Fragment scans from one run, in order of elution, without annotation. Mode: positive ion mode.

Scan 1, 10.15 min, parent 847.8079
574.489:100 576.504:82 550.489:67 573.485:64 575.501:51 549.486:45 830.727:31 548.474:29 552.506:28 602.521:26 551.501:16 547.471:16 601.518:11 578.520:11 812.718:8 577.517:5 845.043:4 261.222:4 263.237:4 313.274:4 604.536:2 239.238:2 264.240:2 262.225:2 314.277:2

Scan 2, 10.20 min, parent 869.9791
184.075:100 855.752:37 574.500:37 591.552:25 88.115:22 573.469:18 573.489:18 572.452:18 311.264:13 602.518:12 599.494:12 598.475:12 587.521:12 601.523:10 598.492:10

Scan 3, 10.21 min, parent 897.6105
552.505:100 551.501:71 624.503:63 880.744:32 623.501:27 599.499:16 600.504:16 601.515:14 578.520:10 881.755:8 311.239:7 577.513:7 598.488:6 313.274:5 576.499:4 312.238:4 602.527:4 294.233:4 293.228:4 314.276:3 575.495:3

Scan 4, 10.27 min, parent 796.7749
523.470:100 551.501:53 495.438:4 579.533:2

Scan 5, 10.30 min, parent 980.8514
980.840:100 879.736:8 100.113:4 895.686:3 637.492:3 575.499:3 184.077:3 895.720:2 963.759:2 879.763:1 822.746:1 635.530:1 184.064:1 920.700:1 88.111:1 963.741:1

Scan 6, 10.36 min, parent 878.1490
578.516:100 577.508:84 603.523:78 604.527:75 579.522:64 580.527:45 576.503:39 602.519:34 860.759:23 575.499:9 605.538:7 601.513:6 606.539:6 842.758:3 874.983:2 265.249:2

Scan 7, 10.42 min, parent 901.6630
602.517:100 601.513:95 604.532:78 603.530:73 884.771:72 600.503:39 599.500:28 866.763:12 606.546:9 628.535:8 263.236:8 898.921:7 339.288:6 265.252:6 605.550:5 576.503:4 340.292:4 578.519:4 883.769:4 627.532:4 264.240:3 337.273:3 577.516:3 575.501:2 245.226:2 266.256:2 630.549:2

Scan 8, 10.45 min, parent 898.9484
601.517:100 599.502:73 881.755:40 603.533:10 184.074:5 577.517:4 863.748:4 625.521:3 263.237:2

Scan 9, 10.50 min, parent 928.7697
629.548:100 601.516:61 631.562:54 911.798:34 603.532:28 605.538:15 604.535:12 628.535:11 627.528:9 630.554:6 184.073:5 893.788:4 655.559:3 925.831:3 339.287:2 599.500:2 578.520:2 600.507:2 602.516:2

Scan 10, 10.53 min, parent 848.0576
576.501:100 575.506:81 550.492:77 760.585:76 551.498:64 574.489:61 573.479:54 602.510:30 184.072:22 574.522:22 602.534:20 577.521:20 548.504:19 576.542:15 573.508:15 551.538:14 549.488:14 548.466:14 547.465:14 549.511:5

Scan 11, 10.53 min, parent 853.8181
579.523:100 580.527:82 578.520:50 553.507:42 554.510:30 552.504:25 577.516:10 551.496:10 836.762:2

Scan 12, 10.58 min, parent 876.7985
577.514:100 603.529:99 876.794:70 575.498:61 579.528:49 605.541:20 859.770:16 265.252:6 873.997:6 263.236:5 579.090:4 313.273:3 239.237:3 339.289:3 578.524:2 841.757:2 601.609:2 605.141:2

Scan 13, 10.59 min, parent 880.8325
579.520:100 580.526:98 606.542:88 581.531:77 607.546:66 578.516:65 605.538:58 577.509:36 582.542:22 604.534:20 583.544:12 576.505:10 863.787:7 603.529:4 608.558:4 877.993:4 575.499:3 609.558:3

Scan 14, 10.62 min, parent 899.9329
602.519:100 600.504:61 601.517:46 882.757:44 599.502:31 184.073:13 604.535:8 603.533:7 864.747:4 263.236:2

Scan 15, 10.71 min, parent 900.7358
601.517:100 603.532:60 883.771:17 184.073:13 599.500:7 602.522:3 865.761:2

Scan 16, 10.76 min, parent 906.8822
607.554:100 606.550:100 605.541:91 604.536:74 603.533:32 633.571:26 578.521:22 579.524:21 632.568:21 889.811:16 577.516:9 631.564:6 903.938:5 265.253:4 266.256:3 609.568:3 608.570:2

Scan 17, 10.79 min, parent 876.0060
576.502:100 602.520:89 578.522:72 575.500:52 577.515:40 601.516:38 858.760:18 604.534:14 788.612:12 603.533:7 184.073:7 690.643:4 574.488:2 840.746:2 760.591:2

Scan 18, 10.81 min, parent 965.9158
965.912:100 883.763:14 102.129:12 909.787:6 103.132:4 88.115:1 605.553:1

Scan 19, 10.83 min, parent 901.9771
602.521:100 604.536:55 601.515:54 603.532:28 884.771:21 184.073:15 600.505:6 599.501:3 866.763:3 898.901:2

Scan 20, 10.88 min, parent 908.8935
607.556:100 606.551:84 608.565:47 609.568:43 605.544:30 635.584:13 634.579:11 579.520:10 578.517:9 891.820:4 580.535:3 577.517:3 604.535:3 633.579:3 581.539:3 88.113:2

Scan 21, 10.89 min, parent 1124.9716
1124.973:100 851.709:44 825.695:16 827.712:9 601.515:6 575.497:5 569.451:5 853.724:5 603.533:4 571.467:4 577.520:3 551.501:2 549.484:2 573.486:2 595.462:1 1107.948:1 233.189:1 833.697:1 597.488:1 545.458:1 599.501:1

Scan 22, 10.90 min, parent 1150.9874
1150.991:100 877.721:31 853.720:21 851.710:17 597.487:6 879.741:5 575.503:5 577.518:4 551.503:4 549.487:4 855.741:4 601.514:4 573.484:3 599.502:3 571.471:3 603.538:3 1133.964:2 829.727:2 595.473:2 569.456:2 827.720:1 859.716:1 261.222:1 835.703:1

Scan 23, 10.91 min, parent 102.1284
102.130:100 60.048:44 60.085:39 58.069:16 74.099:9 72.083:3 84.085:1 57.073:1 59.899:1 53.006:1

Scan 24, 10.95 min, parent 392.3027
149.024:100 150.027:49 167.034:12 280.162:7 168.037:6 279.160:4 71.087:3 121.028:2 57.074:2

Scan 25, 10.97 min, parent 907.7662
606.551:100 605.546:85 608.565:66 607.563:52 634.582:37 578.521:26 633.579:20 577.517:16 580.535:14 579.533:8 890.822:7 904.952:5 265.253:3 267.269:2 604.620:2

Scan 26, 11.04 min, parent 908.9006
607.556:100 606.551:86 609.570:48 608.567:44 605.549:29 635.587:18 579.527:14 634.583:12 578.521:12 577.517:4 891.820:4 633.578:3 561.559:3 905.943:2

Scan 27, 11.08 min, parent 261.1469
98.976:100 99.981:47 140.002:46 141.041:28 88.114:28 159.035:26 201.059:20 158.995:20 160.037:14 160.001:11 141.009:10 242.932:9 220.060:8 219.158:8 82.997:8 163.077:7 149.027:7 55.058:6 141.001:5 54.990:2

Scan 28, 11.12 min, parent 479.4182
88.114:100 89.117:24

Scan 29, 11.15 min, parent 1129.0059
1129.004:100 855.739:57 575.502:17 573.485:15 577.517:14 599.501:12 829.721:10 601.515:6 603.528:6 1111.979:4 837.730:4 831.737:3 551.502:3 857.755:2 261.220:2 827.711:1 547.472:1

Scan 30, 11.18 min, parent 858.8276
858.818:100 561.560:70 559.541:45 184.073:38 841.794:11 585.559:9 563.576:8 561.481:4 587.574:4 738.578:4 575.501:3 673.611:3 576.496:2 535.547:2 717.670:2

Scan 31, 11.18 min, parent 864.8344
565.552:100 591.567:84 864.825:81 563.537:30 577.518:23 847.806:18 593.582:11 605.547:10 579.531:4 619.598:3 549.488:3 537.524:3

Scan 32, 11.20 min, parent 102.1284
102.130:100 60.048:53 60.085:39 58.069:14 74.099:9 72.083:3 57.073:2 59.901:1

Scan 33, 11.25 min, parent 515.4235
88.115:100 329.206:45 102.130:34 143.019:23 498.458:21 497.300:16 89.116:15 55.023:13 115.024:13 125.108:11 89.008:7 161.027:6 55.028:5 84.096:2

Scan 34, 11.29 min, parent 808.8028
535.546:100 808.810:67 790.655:6 563.572:6 549.559:4 184.072:3 264.268:3 791.793:3 710.607:2 646.623:2

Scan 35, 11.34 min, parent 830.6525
830.659:100 689.643:28 184.074:8 715.654:8 812.680:3 339.288:2 828.018:1 770.491:1 668.652:1 632.630:1 813.604:1 729.547:1

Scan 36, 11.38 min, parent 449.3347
449.340:100 59.064:43 102.129:7 88.113:5 414.300:3 366.190:2 366.215:2 89.118:1 328.997:1 431.334:1 368.334:1 283.139:1 127.087:1

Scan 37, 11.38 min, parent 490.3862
490.387:100 100.114:54 88.116:9 83.087:4 102.131:4 55.055:3 473.326:2 473.388:2 99.089:2 403.213:1 391.268:1 317.295:1

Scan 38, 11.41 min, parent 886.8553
886.854:100 589.587:57 184.072:37 587.574:36 589.519:14 587.500:10 869.829:9 601.517:9 599.498:5 869.760:4 603.525:2

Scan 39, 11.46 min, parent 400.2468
88.114:100 400.251:75 102.130:9 383.278:9 165.093:9 383.255:4 383.302:4 271.158:3 199.077:3

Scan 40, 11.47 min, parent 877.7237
578.520:100 604.535:76 577.515:57 603.530:36 576.504:11 580.534:7 579.527:6 575.498:6 860.780:4 606.548:2

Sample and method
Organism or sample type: Mus musculus
Sample: genotype: db/db; health: diabetic; enos background: +/+; material: sciatic nerve
Dataset: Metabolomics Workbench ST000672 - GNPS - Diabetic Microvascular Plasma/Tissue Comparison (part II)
